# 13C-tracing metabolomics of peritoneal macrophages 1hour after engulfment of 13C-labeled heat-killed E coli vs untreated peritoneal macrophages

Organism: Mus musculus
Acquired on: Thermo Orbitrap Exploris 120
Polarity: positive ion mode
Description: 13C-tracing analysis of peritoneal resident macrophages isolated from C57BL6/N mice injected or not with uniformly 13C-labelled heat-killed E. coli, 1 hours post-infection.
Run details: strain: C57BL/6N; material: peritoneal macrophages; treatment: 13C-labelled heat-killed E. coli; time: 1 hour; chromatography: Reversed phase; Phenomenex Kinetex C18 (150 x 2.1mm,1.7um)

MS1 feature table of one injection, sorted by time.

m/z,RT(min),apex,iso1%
156.991,0.04,1.4e5,-
90.507,0.05,4.6e5,-
112.018,0.07,8.2e5,-
70.012,0.07,4.2e5,-
79.018,0.07,6.8e5,-
101.012,0.07,1.1e5,-
143.959,0.08,1.6e5,-
161.970,0.09,1.6e5,-
89.506,0.09,3.5e5,-
100.014,0.09,2.4e5,-
112.520,0.09,7.9e4,-
112.018,0.10,9.9e5,-
119.029,0.10,7.0e4,-
467.801,0.10,6.8e4,-
112.520,0.11,1.0e5,-
88.004,0.11,7.8e4,-
68.994,0.11,6.1e5,-
131.974,0.12,1.3e6,-
115.964,0.12,2.9e5,-
161.970,0.12,1.6e5,-
90.507,0.13,7.2e5,-
79.018,0.13,7.0e5,-
77.999,0.13,1.4e6,-
131.974,0.13,1.3e6,-
143.959,0.13,1.7e5,-
101.012,0.13,1.0e5,-
156.991,0.14,1.8e5,-
118.528,0.15,8.8e5,-
68.993,0.16,6.2e5,-
100.014,0.16,3.0e5,-
115.964,0.16,2.9e5,-
119.029,0.16,8.3e4,-
156.991,0.17,1.9e5,-
143.959,0.17,1.5e5,-
133.975,0.17,8.2e4,-
112.519,0.17,6.9e4,-
102.509,0.17,6.5e4,-
110.018,0.17,6.5e4,-
98.016,0.18,7.6e4,-
115.964,0.19,2.8e5,-
